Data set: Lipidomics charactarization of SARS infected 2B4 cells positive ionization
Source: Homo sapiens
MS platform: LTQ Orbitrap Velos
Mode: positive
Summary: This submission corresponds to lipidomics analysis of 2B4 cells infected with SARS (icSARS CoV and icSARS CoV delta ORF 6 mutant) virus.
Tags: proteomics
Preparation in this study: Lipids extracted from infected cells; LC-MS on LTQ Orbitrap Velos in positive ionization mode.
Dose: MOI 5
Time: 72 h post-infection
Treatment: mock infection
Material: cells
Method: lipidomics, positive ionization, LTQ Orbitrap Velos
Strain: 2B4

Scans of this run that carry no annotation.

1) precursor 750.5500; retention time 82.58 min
strong (>30%): 364.2730 387.2628 390.2820 732.6944
medium (5-30%): 361.2917 392.3917 609.6293 626.7150 707.5959 750.5486

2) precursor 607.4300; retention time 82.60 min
strong (>30%): 551.3425
medium (5-30%): 248.2669 265.2224 266.2808 267.3161 268.2885 495.3938 533.4905 589.6006 598.5800

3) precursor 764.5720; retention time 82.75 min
strong (>30%): 102.1276 184.0730
medium (5-30%): 185.0770 186.0768 235.7312 378.0975 623.5068 658.5991 684.8026 691.4153

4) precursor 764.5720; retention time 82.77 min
strong (>30%): 623.5697
medium (5-30%): 184.0750 185.0484 186.0693 378.4286 493.5447 521.6439 705.6743 746.6976 747.6296

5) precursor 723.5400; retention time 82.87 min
strong (>30%): 599.5576
medium (5-30%): 364.3889 365.3061 577.5992 625.6079 664.7150 705.6498 706.6276
weak (<5%): 360.2448 597.6077

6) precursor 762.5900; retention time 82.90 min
strong (>30%): 184.0139 185.0866
medium (5-30%): 186.1149 577.5692
weak (<5%): 378.3323 621.6985 719.6473 744.7917 745.8109

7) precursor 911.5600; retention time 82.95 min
strong (>30%): 283.0067 651.5964
medium (5-30%): 629.6636 649.6014 650.5986 652.3591
weak (<5%): 287.0727 627.4098 628.6725 669.7134

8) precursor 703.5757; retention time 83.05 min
strong (>30%): 184.0583
medium (5-30%): 364.2650 365.3314 685.6339
weak (<5%): 339.3587 340.3152 686.5998

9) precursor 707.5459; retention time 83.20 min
strong (>30%): 183.9873
medium (5-30%): 185.1564 581.4513 592.5875 671.3590 689.5887
weak (<5%): 166.0466 452.2211 595.4276 625.8665

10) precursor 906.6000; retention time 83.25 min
strong (>30%): 605.7534 633.6916 646.6590 821.7056 889.7932
medium (5-30%): 283.1682 287.1938 577.9669 579.4987 747.5785

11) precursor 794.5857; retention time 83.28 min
strong (>30%): 184.0429 523.5146 549.4996 653.6005 735.5033
medium (5-30%): 457.3449 495.5977 521.5418 551.5500 777.6520

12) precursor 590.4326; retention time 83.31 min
strong (>30%): 573.2794
medium (5-30%): 530.4099 555.6317
weak (<5%): 251.2946 255.2090 427.2248 441.5301 447.2924 573.9319 581.0593

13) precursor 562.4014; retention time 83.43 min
strong (>30%): 544.6337
medium (5-30%): 279.2679 290.1666 295.2008 340.3032 383.4236 439.4414 475.4648 517.3993 545.4537

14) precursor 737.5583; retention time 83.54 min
strong (>30%): 263.3242
medium (5-30%): 184.1414 360.3162 401.2959 596.7158 601.6432 613.6969 698.5284 702.7447 719.3286

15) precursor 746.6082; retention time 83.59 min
strong (>30%): 184.0044 605.5485
medium (5-30%): 703.5922
weak (<5%): 606.1824 728.2750

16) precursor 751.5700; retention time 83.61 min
strong (>30%): 364.3632 365.3943 388.3448 390.2493 391.3111 393.3705 627.6719 733.6556
medium (5-30%): 277.3267 392.3442

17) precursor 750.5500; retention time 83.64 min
strong (>30%): 364.2498 387.3101 390.3426
medium (5-30%): 361.3360 392.2858 609.6368 707.6264 732.6121
weak (<5%): 386.3058 626.6436

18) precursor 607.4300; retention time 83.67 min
strong (>30%): 551.3586
medium (5-30%): 247.2732 265.2231 267.2361 268.2887 495.3450 532.5471 598.5430
weak (<5%): 279.2491 589.6706

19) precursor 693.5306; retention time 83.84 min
strong (>30%): 184.0968 552.6198 633.4660 675.6604
medium (5-30%): 185.0798 240.7337 289.2500 298.8041 437.3606 592.7619

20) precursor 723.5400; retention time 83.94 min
strong (>30%): 599.6212
medium (5-30%): 364.1094 365.3195 625.6564 664.5493 705.6037 706.6310
weak (<5%): 249.2238 360.3054 608.5701

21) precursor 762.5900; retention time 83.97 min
strong (>30%): 184.0238
medium (5-30%): 185.0342 186.0049 577.5477 621.7053 744.5212
weak (<5%): 378.4127 719.3214

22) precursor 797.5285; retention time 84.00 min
strong (>30%): 184.0731 339.2891 459.2470
medium (5-30%): 120.9662 185.0765 195.0027 361.2687 441.2373 797.5268
weak (<5%): 236.0290

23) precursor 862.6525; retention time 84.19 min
strong (>30%): 236.0499 563.6014 577.6668 589.6650 591.6603 726.7974 747.5962 775.6825 844.6918
medium (5-30%): 845.7061

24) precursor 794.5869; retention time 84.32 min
strong (>30%): 184.0323 521.4847 523.5723 549.6140 653.6000 735.6125
medium (5-30%): 457.1248 459.2659 495.5283 537.6137

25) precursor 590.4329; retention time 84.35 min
strong (>30%): 573.4526
medium (5-30%): 435.4197 447.3946 505.7449 548.4150 555.6917 572.7308 574.3829
weak (<5%): 484.1671 530.5012

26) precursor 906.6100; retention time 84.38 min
strong (>30%): 605.5301 646.5823 821.6506 888.7734 889.9423
medium (5-30%): 309.2460 607.7205 624.3091 633.5496 731.6106

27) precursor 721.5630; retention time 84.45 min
strong (>30%): 184.0292 595.4112 606.4902 661.4509
medium (5-30%): 185.0367 469.2892 597.4827 623.5857 703.5407 704.5759

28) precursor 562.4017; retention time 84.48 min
strong (>30%): 132.0783 312.2453 427.0080 475.3614 477.3369 503.1954 511.5293 517.4201 532.0884 544.5436

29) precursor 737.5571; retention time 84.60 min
strong (>30%): 184.0653 265.2543 473.2080 475.4337 547.6246 601.5626 613.5809 663.4800 664.4767 719.7999

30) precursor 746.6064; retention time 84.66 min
strong (>30%): 184.0025 605.5888
medium (5-30%): 703.6131
weak (<5%): 184.9474 463.3677 603.6051 604.5906 606.6924 623.5565
